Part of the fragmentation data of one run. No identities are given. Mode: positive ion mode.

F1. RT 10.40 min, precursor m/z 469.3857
469.3829 100
466.5329 30
467.5404 25
467.3283 14
265.9630 12
257.1838 8
245.0170 7
297.1559 7
452.7430 7
175.0172 7

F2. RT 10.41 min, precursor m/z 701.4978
701.4954 100
699.4807 20
430.9158 18
589.3566 14
226.9518 13
469.9492 10
699.5423 9
301.1372 8
699.4023 8
479.4502 8

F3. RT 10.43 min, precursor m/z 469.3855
469.3866 100
466.5358 25
265.9624 14
467.5443 11
200.9507 10
242.2894 9
419.4036 9
421.3134 9
467.3384 8
376.3985 8

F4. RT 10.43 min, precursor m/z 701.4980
701.5011 100
430.9112 17
498.8997 14
566.8882 13
226.9483 13
158.9629 13
698.4619 12
589.3749 10
699.4825 10
426.3619 9

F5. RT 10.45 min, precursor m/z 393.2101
393.2104 100
391.3068 12
167.0400 6
262.1714 6
391.1758 6
133.0896 5
360.8053 5
158.9651 5
252.8742 4
195.1279 4

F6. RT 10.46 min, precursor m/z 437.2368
437.2352 100
435.3307 16
178.9973 10
153.1029 9
90.0809 9
367.2800 9
179.0639 9
214.0487 8
393.3123 8
394.3195 8

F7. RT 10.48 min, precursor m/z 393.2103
393.2101 100
391.2972 14
390.2830 10
149.0190 10
226.9510 9
320.8985 9
353.1942 9
263.0909 8
292.3078 7
377.3302 7

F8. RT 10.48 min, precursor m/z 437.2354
437.2330 100
434.2800 9
392.3619 8
360.3231 7
307.1616 7
369.1440 7
403.4184 7
421.3467 7
339.0903 7
270.9778 6

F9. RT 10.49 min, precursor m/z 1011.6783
1011.6768 100
703.4758 27
699.4337 21
686.4701 19
1009.6235 17
685.4667 17
362.9281 15
386.2391 15
508.5761 14
425.3486 13

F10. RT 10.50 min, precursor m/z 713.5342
713.5330 100
711.4283 29
374.3047 20
158.9642 19
710.4750 14
477.3521 12
309.2121 11
442.8625 11
443.8710 11
253.1241 11

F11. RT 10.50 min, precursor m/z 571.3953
569.3131 100
568.4932 24
571.3906 21
471.3437 13
309.2051 12
483.4156 12
314.1808 11
261.2568 10
123.0457 10
564.3480 10

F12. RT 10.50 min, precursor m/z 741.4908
741.4893 100
739.4738 27
737.5076 13
447.2715 12
401.9321 10
738.5047 9
149.0881 7
247.1308 6
392.2194 6
540.8851 6

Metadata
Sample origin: Cyanobacteria
MS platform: maXis
Study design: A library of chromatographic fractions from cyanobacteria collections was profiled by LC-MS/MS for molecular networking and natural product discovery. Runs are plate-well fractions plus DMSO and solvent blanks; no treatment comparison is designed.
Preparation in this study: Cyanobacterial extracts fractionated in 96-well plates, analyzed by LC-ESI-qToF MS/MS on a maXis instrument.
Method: LC-ESI-qToF MS/MS, maXis
Project: Cyanobacteria
Repository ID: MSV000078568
